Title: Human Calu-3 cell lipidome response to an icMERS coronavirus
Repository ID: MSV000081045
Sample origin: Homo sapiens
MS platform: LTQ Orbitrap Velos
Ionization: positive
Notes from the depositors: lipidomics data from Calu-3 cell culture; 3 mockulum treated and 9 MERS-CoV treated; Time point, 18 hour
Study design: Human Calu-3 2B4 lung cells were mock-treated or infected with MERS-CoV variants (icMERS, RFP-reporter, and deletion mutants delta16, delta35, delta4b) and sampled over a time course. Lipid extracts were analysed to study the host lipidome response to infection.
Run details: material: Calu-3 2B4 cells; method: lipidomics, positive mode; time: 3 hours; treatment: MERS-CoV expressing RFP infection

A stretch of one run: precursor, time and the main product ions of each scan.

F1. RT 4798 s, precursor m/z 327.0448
267.0079 ... 100%
309.2127 ... 28%
251.0532 ... 25%
245.0588 ... 9%
197.0484 ... 8%
308.3079 ... 7%
285.1112 ... 6%
253.1556 ... 6%
183.0424 ... 6%
269.1133 ... 6%
132.9552 ... 5%
177.0432 ... 5%
266.1275 ... 5%
291.2003 ... 4%
268.1815 ... 4%
310.2722 ... 4%
239.1515 ... 4%
123.1253 ... 4%
265.2058 ... 4%
137.0619 ... 3%

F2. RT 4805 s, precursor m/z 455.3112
437.2511 ... 100%
373.1256 ... 46%
395.3093 ... 41%
371.1292 ... 31%
397.2747 ... 30%
438.2575 ... 25%
315.2284 ... 22%
329.1494 ... 20%
367.2266 ... 20%
325.1916 ... 19%
359.0673 ... 17%
396.3335 ... 15%
381.2405 ... 14%
370.1059 ... 14%
419.4261 ... 13%
413.3390 ... 10%
323.2557 ... 9%
446.8399 ... 9%
193.0062 ... 8%
360.1066 ... 8%
269.1911 ... 8%
251.1367 ... 8%
281.1665 ... 7%
411.2758 ... 7%
208.9709 ... 7%
307.1916 ... 7%
267.2023 ... 6%
253.1873 ... 6%
339.2416 ... 6%
348.6996 ... 5%
341.2046 ... 5%
316.2410 ... 5%
239.0470 ... 5%
399.3131 ... 5%
283.1510 ... 5%
265.1232 ... 5%

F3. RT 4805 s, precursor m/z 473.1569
417.2173 ... 100%
195.0355 ... 74%
237.0824 ... 43%
361.1549 ... 33%
104.9918 ... 12%
116.9676 ... 10%
103.0746 ... 10%
296.9390 ... 5%
209.0784 ... 5%
320.9648 ... 4%
305.0880 ... 4%
92.0430 ... 4%
173.2151 ... 4%
359.1393 ... 4%
456.9906 ... 3%
199.2045 ... 3%
316.7309 ... 3%
156.0417 ... 3%

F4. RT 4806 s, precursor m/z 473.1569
237.0028 ... 100%
417.2318 ... 70%
455.3475 ... 25%
413.1832 ... 15%
415.1268 ... 11%
454.4201 ... 10%
456.2061 ... 9%
195.0698 ... 6%
414.1379 ... 5%
385.2878 ... 5%
389.1152 ... 4%
399.2565 ... 4%
391.1329 ... 4%
416.1207 ... 4%
388.0369 ... 3%
437.5296 ... 3%
412.2787 ... 3%
429.6633 ... 3%

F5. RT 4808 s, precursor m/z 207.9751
190.0686 ... 100%
191.0636 ... 79%
150.9225 ... 75%
148.0595 ... 42%
166.9552 ... 35%
165.0114 ... 33%
166.1926 ... 25%
152.1579 ... 23%
179.1304 ... 17%
161.0427 ... 16%
189.1832 ... 14%
138.0532 ... 14%
91.0879 ... 13%
67.0109 ... 13%
163.1359 ... 12%
149.1207 ... 12%
123.1090 ... 12%
180.0933 ... 10%
108.0242 ... 10%
109.0849 ... 8%
125.0198 ... 8%
97.0733 ... 7%
92.0495 ... 7%
84.0306 ... 6%
136.0894 ... 5%
124.0321 ... 5%
147.1740 ... 5%
116.0061 ... 5%
96.0821 ... 5%
134.0137 ... 5%
63.0611 ... 4%
97.9905 ... 4%
100.1032 ... 4%
113.0574 ... 4%
133.1546 ... 4%

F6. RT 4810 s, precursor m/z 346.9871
329.2856 ... 100%
287.1925 ... 46%
330.2723 ... 26%
289.1749 ... 24%
305.1393 ... 23%
291.3551 ... 18%
209.1130 ... 17%
264.7399 ... 15%
259.2853 ... 14%
285.2363 ... 12%
301.2455 ... 9%
123.0659 ... 9%
231.2339 ... 9%
135.0698 ... 9%
187.0658 ... 9%
109.1310 ... 8%
262.0372 ... 8%
293.2093 ... 8%
305.9617 ... 7%
160.8851 ... 7%
263.1312 ... 6%
249.2995 ... 6%
219.0412 ... 6%
303.2621 ... 6%
163.1020 ... 5%
132.9453 ... 5%
179.1339 ... 5%
302.1284 ... 5%
283.2189 ... 5%
215.1894 ... 5%
151.0544 ... 4%
185.2122 ... 4%
205.1455 ... 4%
203.1242 ... 4%
313.2125 ... 4%
237.0303 ... 4%

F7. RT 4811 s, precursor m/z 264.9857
222.9759 ... 100%
264.9860 ... 82%
223.9774 ... 23%
221.9919 ... 10%
247.2414 ... 6%

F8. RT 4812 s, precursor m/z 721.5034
184.0727 ... 100%
400.9986 ... 13%
185.0760 ... 9%
147.0302 ... 4%
227.9793 ... 4%
604.9509 ... 4%
651.4324 ... 4%
141.8416 ... 4%
541.3665 ... 4%
446.5126 ... 4%
563.6762 ... 3%
386.4053 ... 3%
386.4672 ... 3%
170.9554 ... 3%
115.0730 ... 3%
135.1329 ... 3%
196.9965 ... 3%
283.0088 ... 3%
115.1492 ... 3%

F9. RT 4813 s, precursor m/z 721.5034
703.6503 ... 100%
661.5079 ... 69%
663.4964 ... 30%
183.9984 ... 27%
662.4325 ... 27%
702.9509 ... 26%
704.6302 ... 22%
636.0515 ... 22%
597.6321 ... 17%
660.8210 ... 16%
664.6562 ... 14%
665.6232 ... 12%
633.4927 ... 11%
637.1674 ... 11%
647.5541 ... 11%
639.3378 ... 11%
578.5861 ... 10%
591.1097 ... 10%
477.4846 ... 10%
685.7282 ... 10%
575.7266 ... 9%
659.7990 ... 8%
491.5628 ... 8%
640.2162 ... 8%
559.3676 ... 7%
678.5514 ... 7%
621.0733 ... 7%
485.3005 ... 7%
606.6890 ... 7%
610.4258 ... 6%
580.5919 ... 6%
505.5184 ... 6%
551.4162 ... 6%
594.4612 ... 6%
579.3946 ... 6%
677.5552 ... 6%

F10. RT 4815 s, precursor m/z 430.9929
98.9837 ... 100%
104.9918 ... 78%
208.9525 ... 44%
311.2936 ... 37%
210.9495 ... 21%
364.8663 ... 8%
320.9187 ... 7%
312.2965 ... 5%
343.0187 ... 5%
318.9226 ... 5%
366.8580 ... 5%
316.9209 ... 5%
109.1007 ... 4%
96.0775 ... 4%
186.9944 ... 4%
165.9084 ... 4%
106.0174 ... 4%
184.9861 ... 4%
256.9765 ... 4%
289.2170 ... 4%
337.2782 ... 4%
203.0734 ... 3%
331.9229 ... 3%

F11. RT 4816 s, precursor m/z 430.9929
320.8466 ... 100%
413.2884 ... 86%
318.9889 ... 63%
311.2375 ... 57%
349.0903 ... 48%
371.1970 ... 42%
373.1522 ... 40%
237.0123 ... 37%
343.0509 ... 32%
412.2660 ... 26%
414.3140 ... 25%
104.9267 ... 24%
208.9973 ... 22%
312.2880 ... 22%
346.0785 ... 16%
210.9558 ... 15%
372.1027 ... 13%
389.1359 ... 11%
342.2080 ... 11%
388.1743 ... 10%
370.2360 ... 9%
357.1060 ... 9%
346.9828 ... 9%
291.0760 ... 7%
387.3193 ... 7%
403.4657 ... 7%
219.0127 ... 6%
273.3078 ... 6%
225.2096 ... 6%
321.9973 ... 6%
385.3195 ... 6%
344.9289 ... 6%
340.9982 ... 6%
233.0093 ... 5%
395.3369 ... 5%
369.3068 ... 5%

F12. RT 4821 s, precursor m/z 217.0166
157.0144 ... 100%
198.9866 ... 40%
173.0449 ... 29%
155.0025 ... 25%
59.0653 ... 12%
174.9129 ... 8%
157.8790 ... 7%
171.1222 ... 5%
176.0067 ... 5%
189.1701 ... 4%
135.0567 ... 3%
133.0739 ... 3%

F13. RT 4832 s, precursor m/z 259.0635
217.0330 ... 100%
241.0750 ... 66%
156.9737 ... 32%
199.1893 ... 31%
177.0794 ... 26%
242.1889 ... 25%
198.2162 ... 22%
215.1397 ... 17%
240.2383 ... 17%
200.1400 ... 15%
159.0721 ... 13%
231.1554 ... 11%
189.1338 ... 10%
202.1373 ... 8%
216.1163 ... 7%
185.1331 ... 6%
174.9349 ... 6%
171.0902 ... 5%
212.1748 ... 5%
146.1100 ... 4%
223.1135 ... 4%
195.1150 ... 4%
119.0333 ... 4%
187.0519 ... 4%
197.1917 ... 3%
214.1309 ... 3%
143.0408 ... 3%

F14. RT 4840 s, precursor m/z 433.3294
433.3351 ... 100%
415.3017 ... 83%
275.0273 ... 56%
289.1757 ... 51%
141.0026 ... 50%
416.3160 ... 40%
268.9565 ... 38%
322.9736 ... 36%
320.9999 ... 35%
127.0565 ... 32%
375.1872 ... 31%
373.1779 ... 30%
293.1396 ... 22%
85.0754 ... 21%
307.1799 ... 21%
148.9105 ... 17%
99.0240 ... 15%
388.9604 ... 14%
239.0327 ... 12%
349.0433 ... 11%
374.1693 ... 11%
397.1995 ... 10%
351.2079 ... 9%
376.0842 ... 9%
391.2943 ... 9%
348.0792 ... 8%
288.2217 ... 8%
318.9503 ... 7%
387.4106 ... 7%
390.2125 ... 7%
417.1898 ... 6%
392.2917 ... 6%
217.0030 ... 5%
261.2713 ... 5%
210.9171 ... 5%
398.3690 ... 4%

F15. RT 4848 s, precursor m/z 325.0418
265.0279 ... 100%
307.1913 ... 68%
266.0003 ... 28%
267.0526 ... 28%
306.2383 ... 17%
193.0950 ... 10%
181.0481 ... 9%
289.2147 ... 8%
279.2753 ... 7%
283.1803 ... 7%
251.1443 ... 7%
237.0979 ... 6%
243.0583 ... 6%
263.1876 ... 4%
239.2416 ... 4%
269.1665 ... 4%
137.0801 ... 4%
123.0918 ... 4%
209.1936 ... 3%
281.1637 ... 3%
247.1536 ... 3%
177.0419 ... 3%
183.0790 ... 3%

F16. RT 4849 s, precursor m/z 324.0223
306.1800 ... 100%
264.0536 ... 69%
305.2076 ... 62%
265.0147 ... 50%
307.1147 ... 26%
179.9960 ... 19%
265.9929 ... 17%
239.0437 ... 16%
282.3016 ... 12%
235.1939 ... 12%
209.0767 ... 11%
288.1031 ... 10%
178.9939 ... 9%
280.2045 ... 9%
193.0038 ... 8%
287.2164 ... 8%
279.0748 ... 7%
236.0065 ... 7%
181.0655 ... 6%
210.1825 ... 6%
268.1199 ... 6%
267.1748 ... 6%
225.0457 ... 6%
164.1020 ... 6%
191.1442 ... 5%
184.8402 ... 5%
183.1117 ... 5%
281.0750 ... 5%
174.9669 ... 5%
167.9288 ... 5%
278.3433 ... 5%
218.1579 ... 4%
123.0541 ... 4%
207.1810 ... 4%
251.2776 ... 4%
241.2149 ... 4%

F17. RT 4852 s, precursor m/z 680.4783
662.5156 ... 100%
663.4838 ... 61%
620.4012 ... 37%
622.4709 ... 37%
621.3232 ... 34%
624.4414 ... 33%
623.2286 ... 31%
594.9714 ... 29%
599.0516 ... 19%
596.3602 ... 18%
636.4787 ... 15%
568.4074 ... 15%
309.1786 ... 15%
592.5389 ... 14%
637.6033 ... 12%
606.4112 ... 12%
644.6841 ... 12%
645.5632 ... 11%
661.8349 ... 11%
635.5021 ... 9%
597.9266 ... 9%
595.6261 ... 8%
618.4395 ... 8%
466.4244 ... 8%
561.8066 ... 8%
549.4493 ... 8%
634.0402 ... 8%
522.9537 ... 8%
515.8361 ... 8%
535.5353 ... 7%
537.7108 ... 7%
649.2185 ... 6%
639.0751 ... 6%
492.3996 ... 6%
554.9112 ... 6%
593.4303 ... 6%

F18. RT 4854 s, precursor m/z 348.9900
331.2029 ... 100%
289.1832 ... 36%
266.9695 ... 25%
291.0452 ... 16%
330.3577 ... 16%
332.2321 ... 11%
305.2621 ... 10%
313.2979 ... 10%
211.1854 ... 9%
195.1016 ... 8%
275.2164 ... 8%
265.1909 ... 7%
261.1844 ... 7%
321.2063 ... 7%
235.1844 ... 7%
197.0623 ... 7%
123.0319 ... 6%
137.0070 ... 6%
319.2109 ... 6%
279.2132 ... 5%
307.2402 ... 5%
303.3129 ... 5%
264.0515 ... 5%
223.1433 ... 5%
134.9434 ... 5%
219.1489 ... 5%
209.1532 ... 5%
271.1780 ... 4%
306.0154 ... 4%
287.2036 ... 4%
81.0363 ... 4%
148.9818 ... 4%
213.0956 ... 4%
260.2550 ... 4%
273.2025 ... 4%
278.2386 ... 4%

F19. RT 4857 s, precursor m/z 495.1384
259.0640 ... 100%
439.2019 ... 44%
383.1393 ... 12%

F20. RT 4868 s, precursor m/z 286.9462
104.9919 ... 100%
177.0669 ... 10%
204.9559 ... 3%

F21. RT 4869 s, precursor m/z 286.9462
104.9309 ... 100%
269.2585 ... 47%
227.1407 ... 30%
229.0994 ... 25%
205.0749 ... 24%
270.1987 ... 17%
268.2218 ... 13%
241.2120 ... 12%
245.1729 ... 11%
228.1342 ... 10%
213.0909 ... 8%
259.2822 ... 6%
226.2419 ... 6%
155.1605 ... 6%
244.2282 ... 5%
243.1225 ... 5%
225.1428 ... 5%
181.1106 ... 5%
211.1470 ... 4%
195.0175 ... 4%
255.2142 ... 4%
138.1002 ... 4%
251.1887 ... 3%
183.1764 ... 3%
223.1480 ... 3%
159.1662 ... 3%
252.2662 ... 3%

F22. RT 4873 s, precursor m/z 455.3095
455.3151 ... 100%
437.2648 ... 15%
395.1974 ... 9%
373.0257 ... 7%
371.0710 ... 5%
329.2556 ... 4%
397.2058 ... 4%
438.2787 ... 3%
381.2111 ... 3%
369.9988 ... 3%
325.2224 ... 3%
315.1290 ... 3%
267.1309 ... 2%
413.3065 ... 2%
323.2884 ... 2%
367.1185 ... 2%
281.1858 ... 2%
419.3439 ... 1%
446.9521 ... 1%
359.1156 ... 1%
170.9569 ... 1%
273.0856 ... 1%
208.9627 ... 1%
269.1256 ... 1%
411.2355 ... 1%
353.2055 ... 1%
383.2961 ... 1%
297.0576 ... 1%
265.0258 ... 1%
290.9837 ... 1%
394.2624 ... 1%
138.9982 ... 1%
251.0957 ... 1%
223.1155 ... 1%
261.0541 ... 1%
339.2584 ... 1%

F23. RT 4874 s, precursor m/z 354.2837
103.0003 ... 100%
175.0215 ... 49%
337.2818 ... 28%
336.2684 ... 26%
294.2029 ... 5%
296.1367 ... 4%
269.0767 ... 4%
312.1877 ... 4%
318.3514 ... 3%
295.1635 ... 3%

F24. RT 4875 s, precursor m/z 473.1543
417.2177 ... 100%
195.0354 ... 79%
237.0824 ... 49%
361.1560 ... 27%
103.0746 ... 13%
104.9915 ... 12%
296.9418 ... 8%
116.9682 ... 5%
123.0409 ... 5%
386.8522 ... 4%
305.0885 ... 4%
107.9659 ... 4%
418.0804 ... 4%
253.1369 ... 4%
211.0921 ... 4%
220.2423 ... 4%
357.6763 ... 4%
337.2794 ... 4%
337.9122 ... 4%
458.3812 ... 3%
217.9241 ... 3%
446.9108 ... 3%
136.0487 ... 3%
125.1271 ... 3%

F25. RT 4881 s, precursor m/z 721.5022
184.0727 ... 100%
400.9966 ... 14%
185.0761 ... 10%
311.0336 ... 5%
222.8510 ... 5%
586.7921 ... 5%
215.2379 ... 5%
689.3411 ... 5%
100.0072 ... 5%
506.2744 ... 4%
106.1061 ... 4%
485.5789 ... 4%
136.0106 ... 4%
335.8327 ... 4%
180.2125 ... 4%
343.3068 ... 4%
108.0628 ... 4%
139.8963 ... 4%
321.0797 ... 4%
148.0891 ... 4%
220.1188 ... 4%

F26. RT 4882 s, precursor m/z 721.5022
703.7593 ... 100%
661.4091 ... 94%
702.8995 ... 44%
704.7289 ... 44%
184.0274 ... 43%
662.6481 ... 40%
636.4372 ... 35%
663.5687 ... 27%
664.5472 ... 23%
639.2769 ... 21%
637.3431 ... 19%
685.3115 ... 18%
537.4967 ... 16%
705.5905 ... 16%
535.3860 ... 16%
597.5822 ... 14%
679.5170 ... 14%
575.4951 ... 13%
580.6201 ... 13%
561.2269 ... 12%
638.4688 ... 12%
595.4764 ... 12%
559.6614 ... 12%
555.3416 ... 11%
547.6988 ... 10%
534.5562 ... 10%
647.7257 ... 10%
591.5330 ... 10%
645.3752 ... 10%
519.5557 ... 10%
549.1176 ... 9%
377.3394 ... 9%
493.4315 ... 9%
517.5732 ... 9%
677.7629 ... 9%
511.5082 ... 8%

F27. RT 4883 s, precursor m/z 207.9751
191.1397 ... 100%
190.2134 ... 62%
180.0927 ... 54%
165.1846 ... 37%
166.9998 ... 30%
166.1077 ... 30%
152.1300 ... 30%
179.1641 ... 28%
151.0454 ... 18%
164.1136 ... 18%
163.1108 ... 17%
137.0791 ... 17%
189.1106 ... 15%
162.1718 ... 15%
149.8124 ... 13%
147.0990 ... 10%
125.9312 ... 9%
149.0211 ... 7%
122.9738 ... 7%
124.0443 ... 7%
108.9908 ... 6%
70.0306 ... 6%
107.0477 ... 6%
192.9853 ... 4%
121.1177 ... 3%

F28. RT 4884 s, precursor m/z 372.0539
228.9009 ... 100%
315.0102 ... 29%
104.9919 ... 5%
314.0023 ... 4%

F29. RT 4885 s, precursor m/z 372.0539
313.9882 ... 100%
315.0170 ... 10%
354.2151 ... 8%
287.0767 ... 6%
289.9631 ... 6%
355.2966 ... 5%
353.3346 ... 4%
290.9742 ... 4%

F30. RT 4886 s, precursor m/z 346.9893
104.9919 ... 100%
286.9796 ... 38%
123.0801 ... 30%
319.2928 ... 28%
259.1668 ... 26%
344.6801 ... 21%
211.9710 ... 17%
180.9902 ... 17%
285.1783 ... 17%

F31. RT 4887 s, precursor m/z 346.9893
329.2867 ... 100%
287.1044 ... 37%
289.1138 ... 30%
305.1262 ... 19%
265.0717 ... 17%
285.2342 ... 16%
328.2870 ... 16%
330.2412 ... 15%
186.9570 ... 13%
123.0236 ... 12%
319.3882 ... 11%
305.9890 ... 11%
286.2126 ... 10%
177.1434 ... 10%
311.1318 ... 9%
259.1775 ... 9%
203.1760 ... 8%
121.0548 ... 8%
288.1029 ... 7%
331.8912 ... 6%
125.0783 ... 6%
221.2535 ... 5%
293.1529 ... 5%
133.1198 ... 5%
219.1183 ... 5%
277.3201 ... 4%
204.1537 ... 4%
151.1072 ... 4%
279.1906 ... 4%
165.0844 ... 4%
97.1112 ... 4%
179.1572 ... 4%
291.3224 ... 4%
108.9586 ... 4%
194.0422 ... 4%
123.9309 ... 4%

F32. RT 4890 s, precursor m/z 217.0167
156.9552 ... 100%
199.1213 ... 42%
155.0389 ... 36%
173.0781 ... 29%
59.0822 ... 15%
175.0007 ... 8%
111.0597 ... 7%
115.0773 ... 5%
198.0962 ... 5%
159.0692 ... 4%
146.8494 ... 4%
129.0002 ... 3%
157.9289 ... 3%

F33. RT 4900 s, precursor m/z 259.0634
216.9765 ... 100%
241.2133 ... 94%
156.9322 ... 36%
199.1167 ... 30%
240.1356 ... 27%
242.1585 ... 25%
177.0943 ... 22%
185.1558 ... 22%
201.1086 ... 17%
213.0346 ... 15%
231.2263 ... 14%
174.0956 ... 9%
216.0872 ... 9%
217.9409 ... 9%
215.1866 ... 8%
161.1726 ... 8%
175.1856 ... 8%
183.1381 ... 7%
200.1500 ... 7%
214.1384 ... 7%
159.0341 ... 7%
122.9992 ... 6%
137.1324 ... 5%
223.2065 ... 5%
198.1998 ... 5%
229.0059 ... 4%
147.1009 ... 4%
224.1194 ... 4%
107.1337 ... 4%
163.0690 ... 4%
90.0755 ... 4%
203.1375 ... 3%
227.0684 ... 3%
189.1883 ... 3%
133.9432 ... 3%

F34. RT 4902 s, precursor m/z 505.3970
487.5203 ... 100%
447.3632 ... 36%
496.8672 ... 33%
445.2932 ... 32%
488.4148 ... 27%
443.4574 ... 13%
423.2811 ... 13%
421.0537 ... 11%
417.4513 ... 11%
461.4583 ... 10%
433.4264 ... 10%
497.6726 ... 9%
431.4094 ... 8%
463.2728 ... 7%
377.4104 ... 7%
419.8484 ... 7%
446.1198 ... 7%
469.4509 ... 7%
459.4738 ... 7%
424.1285 ... 6%
399.2339 ... 6%
393.2912 ... 6%
460.3216 ... 5%
269.2187 ... 5%
275.1621 ... 5%
477.7620 ... 5%
347.1357 ... 5%
234.9180 ... 5%
439.5128 ... 5%
476.7827 ... 5%
473.5269 ... 4%
375.3542 ... 4%
369.2124 ... 4%
111.1416 ... 3%
205.1784 ... 3%
311.2491 ... 3%

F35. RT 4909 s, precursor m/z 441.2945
423.2480 ... 100%
381.2009 ... 68%
383.2469 ... 46%
315.2162 ... 37%
359.1783 ... 28%
353.2480 ... 25%
367.3086 ... 22%
424.2264 ... 22%
259.0893 ... 22%
399.1976 ... 20%
309.2124 ... 18%
357.0959 ... 16%
405.3257 ... 16%
269.2422 ... 15%
382.2131 ... 13%
253.1340 ... 12%
356.0689 ... 12%
237.1873 ... 11%
385.3008 ... 10%
311.1989 ... 10%
379.3860 ... 8%
329.2040 ... 7%
128.9854 ... 7%
301.3221 ... 7%
209.1032 ... 7%
185.0570 ... 7%
295.2431 ... 7%
339.3046 ... 7%
177.0124 ... 7%
122.9980 ... 6%
372.9416 ... 6%
281.2701 ... 5%
249.1426 ... 5%
395.2637 ... 5%
352.2770 ... 5%
359.9894 ... 5%

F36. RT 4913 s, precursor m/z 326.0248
266.9857 ... 100%
224.9782 ... 49%
223.9941 ... 31%
267.0099 ... 22%
249.9731 ... 14%
266.0048 ... 11%
98.9837 ... 11%
267.9925 ... 6%
233.0361 ... 4%

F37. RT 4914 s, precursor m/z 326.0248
266.9884 ... 100%
266.0050 ... 43%
224.9781 ... 34%
223.9775 ... 6%
222.9932 ... 4%

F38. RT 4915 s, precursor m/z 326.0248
265.9501 ... 100%
308.2111 ... 38%
266.9958 ... 33%
307.2583 ... 31%
309.1384 ... 10%
265.0438 ... 10%
268.0812 ... 9%
238.1416 ... 7%
263.2205 ... 5%
284.0761 ... 5%
237.1172 ... 5%
290.1618 ... 4%
181.0592 ... 4%
298.2381 ... 4%
251.2160 ... 4%
183.0496 ... 4%
282.2536 ... 3%

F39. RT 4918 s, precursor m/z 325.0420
265.0203 ... 100%
307.2449 ... 66%
266.0022 ... 27%
267.0554 ... 21%
306.1971 ... 18%
289.2102 ... 10%
308.1098 ... 9%
243.0378 ... 8%
193.0053 ... 8%
283.1471 ... 8%
264.0985 ... 7%
181.0218 ... 7%
279.3174 ... 6%
263.2328 ... 5%
237.0576 ... 5%
123.0874 ... 4%
211.1904 ... 4%
227.2120 ... 3%
251.1287 ... 3%
137.0519 ... 3%
247.2185 ... 3%

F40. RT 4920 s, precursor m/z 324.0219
264.9862 ... 100%
264.0024 ... 41%
222.9758 ... 25%
238.9990 ... 4%
